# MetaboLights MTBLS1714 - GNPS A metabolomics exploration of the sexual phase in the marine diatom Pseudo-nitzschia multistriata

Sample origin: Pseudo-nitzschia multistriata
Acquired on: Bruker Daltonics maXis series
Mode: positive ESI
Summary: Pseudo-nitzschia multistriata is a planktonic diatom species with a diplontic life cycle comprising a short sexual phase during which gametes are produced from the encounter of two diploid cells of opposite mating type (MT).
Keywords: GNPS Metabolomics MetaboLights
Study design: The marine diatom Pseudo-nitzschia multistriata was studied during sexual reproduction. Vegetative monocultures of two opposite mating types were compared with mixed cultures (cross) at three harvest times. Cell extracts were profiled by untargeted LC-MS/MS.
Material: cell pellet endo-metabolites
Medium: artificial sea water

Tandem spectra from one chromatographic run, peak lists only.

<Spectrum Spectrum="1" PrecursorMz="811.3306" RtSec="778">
<m_z>409.164 425.138 425.157 410.167 426.142 426.162 411.170 427.139</m_z>
<relInt>999 374 316 246 88 74 39 37</relInt>
</Spectrum>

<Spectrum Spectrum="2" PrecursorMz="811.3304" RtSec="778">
<m_z>409.163 425.138 425.156 410.167 426.141 426.160 411.169 427.138</m_z>
<relInt>999 407 280 252 87 63 36 34</relInt>
</Spectrum>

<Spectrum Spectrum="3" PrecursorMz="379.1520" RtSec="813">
<m_z>379.152 136.053</m_z>
<relInt>999 105</relInt>
</Spectrum>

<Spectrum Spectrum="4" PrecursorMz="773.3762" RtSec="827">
<m_z>387.194 175.016 331.131 388.197 332.134 119.049 83.049 71.049 176.020 267.124 275.068 227.047 389.200 231.078</m_z>
<relInt>999 801 750 197 130 115 75 56 54 50 37 31 30 24</relInt>
</Spectrum>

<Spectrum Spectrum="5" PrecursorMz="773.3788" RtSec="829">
<m_z>387.194 175.016 331.131 388.197 332.135 83.049 71.049 176.019 119.049 275.068 227.047 231.079 267.123 389.200</m_z>
<relInt>999 826 768 197 126 86 54 47 39 35 34 33 24 24</relInt>
</Spectrum>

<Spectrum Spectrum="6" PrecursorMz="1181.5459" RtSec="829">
<m_z>409.175 410.179 795.360 796.364 411.182 797.363</m_z>
<relInt>999 227 130 53 31 20</relInt>
</Spectrum>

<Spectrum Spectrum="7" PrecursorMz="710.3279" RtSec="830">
<m_z>324.142 409.175 277.142 325.145 155.032 123.117 410.178 81.070 278.145 326.147 115.040</m_z>
<relInt>999 282 211 156 87 68 53 43 38 25 21</relInt>
</Spectrum>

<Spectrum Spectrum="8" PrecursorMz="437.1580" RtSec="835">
<m_z>437.158 437.232 437.194</m_z>
<relInt>999 261 251</relInt>
</Spectrum>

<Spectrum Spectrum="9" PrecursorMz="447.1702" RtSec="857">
<m_z>391.108 447.171 392.111 335.045 83.049 259.013 393.114 91.054 147.118 97.005 149.036</m_z>
<relInt>999 207 178 136 136 69 35 31 30 25 21</relInt>
</Spectrum>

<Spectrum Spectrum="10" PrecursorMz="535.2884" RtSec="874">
<m_z>535.287 119.049</m_z>
<relInt>999 139</relInt>
</Spectrum>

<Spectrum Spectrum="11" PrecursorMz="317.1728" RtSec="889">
<m_z>317.173 299.198</m_z>
<relInt>999 40</relInt>
</Spectrum>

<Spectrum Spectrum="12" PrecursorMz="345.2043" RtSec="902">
<m_z>345.205 343.244</m_z>
<relInt>999 37</relInt>
</Spectrum>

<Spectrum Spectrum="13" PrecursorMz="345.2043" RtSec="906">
<m_z>345.204 343.224</m_z>
<relInt>999 43</relInt>
</Spectrum>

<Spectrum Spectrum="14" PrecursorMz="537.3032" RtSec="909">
<m_z>537.303 119.049 265.107 383.149 120.053 91.055</m_z>
<relInt>999 345 49 41 40 37</relInt>
</Spectrum>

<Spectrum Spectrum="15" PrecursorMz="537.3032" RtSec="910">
<m_z>537.304 119.049</m_z>
<relInt>999 124</relInt>
</Spectrum>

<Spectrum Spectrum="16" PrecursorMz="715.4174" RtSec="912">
<m_z>382.212 355.188 383.217 302.149 715.418 274.153 273.146 356.194 384.220 248.138 192.113 353.209</m_z>
<relInt>999 696 409 279 257 238 193 192 98 70 66 51</relInt>
</Spectrum>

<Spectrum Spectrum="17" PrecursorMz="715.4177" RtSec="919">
<m_z>382.212 355.189 383.217 302.149 715.417 273.146 356.192 274.153 384.223 248.139 177.089</m_z>
<relInt>999 743 554 337 311 239 214 156 74 60 42</relInt>
</Spectrum>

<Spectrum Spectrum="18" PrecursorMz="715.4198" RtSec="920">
<m_z>382.212 355.189 383.217 302.149 715.418 273.146 356.192 274.153 248.139 192.112 384.221 339.195 177.089</m_z>
<relInt>999 860 527 365 293 252 251 199 79 73 59 52 51</relInt>
</Spectrum>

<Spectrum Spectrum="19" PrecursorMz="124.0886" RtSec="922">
<m_z>124.087 122.097 83.061</m_z>
<relInt>999 119 54</relInt>
</Spectrum>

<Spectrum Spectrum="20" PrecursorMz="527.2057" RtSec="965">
<m_z>527.203 469.117 413.055 470.120</m_z>
<relInt>999 116 39 35</relInt>
</Spectrum>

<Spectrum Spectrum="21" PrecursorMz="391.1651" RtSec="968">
<m_z>391.165 335.103</m_z>
<relInt>999 242</relInt>
</Spectrum>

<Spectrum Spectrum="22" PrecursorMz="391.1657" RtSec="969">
<m_z>391.166 335.103 336.107 279.040</m_z>
<relInt>999 246 44 35</relInt>
</Spectrum>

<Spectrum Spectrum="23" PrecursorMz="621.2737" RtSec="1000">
<m_z>565.211 566.214 621.273 509.149 131.086 83.049 91.054 147.117 337.024 510.153 393.086 567.217 129.070 175.017 116.062 377.054 98.984 105.070 227.047 163.015 117.070 166.078 453.085 242.981 151.016 173.134 115.055</m_z>
<relInt>999 294 277 219 152 137 107 77 65 61 54 52 44 41 40 33 32 29 29 28 26 24 24 22 22 21 21</relInt>
</Spectrum>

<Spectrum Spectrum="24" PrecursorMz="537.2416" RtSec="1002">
<m_z>368.132 537.242 490.242 321.131 199.022 369.135 491.245 443.241 81.070 322.134 223.081 123.117 444.243</m_z>
<relInt>999 649 533 455 304 190 147 127 102 62 54 44 44</relInt>
</Spectrum>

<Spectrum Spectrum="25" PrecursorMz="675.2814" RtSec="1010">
<m_z>675.282 109.101 619.218 603.188 645.234 149.095 509.179</m_z>
<relInt>999 85 49 38 38 25 23</relInt>
</Spectrum>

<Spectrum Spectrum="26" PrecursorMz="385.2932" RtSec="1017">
<m_z>385.293 383.314</m_z>
<relInt>999 22</relInt>
</Spectrum>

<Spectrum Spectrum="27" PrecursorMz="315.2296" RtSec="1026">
<m_z>315.230 97.967</m_z>
<relInt>999 32</relInt>
</Spectrum>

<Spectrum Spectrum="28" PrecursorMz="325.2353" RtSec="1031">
<m_z>325.235 191.107 119.049 323.197</m_z>
<relInt>999 345 238 197</relInt>
</Spectrum>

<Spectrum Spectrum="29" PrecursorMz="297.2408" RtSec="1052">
<m_z>297.241</m_z>
<relInt>999</relInt>
</Spectrum>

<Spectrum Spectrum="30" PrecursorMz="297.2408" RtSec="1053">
<m_z>297.241</m_z>
<relInt>999</relInt>
</Spectrum>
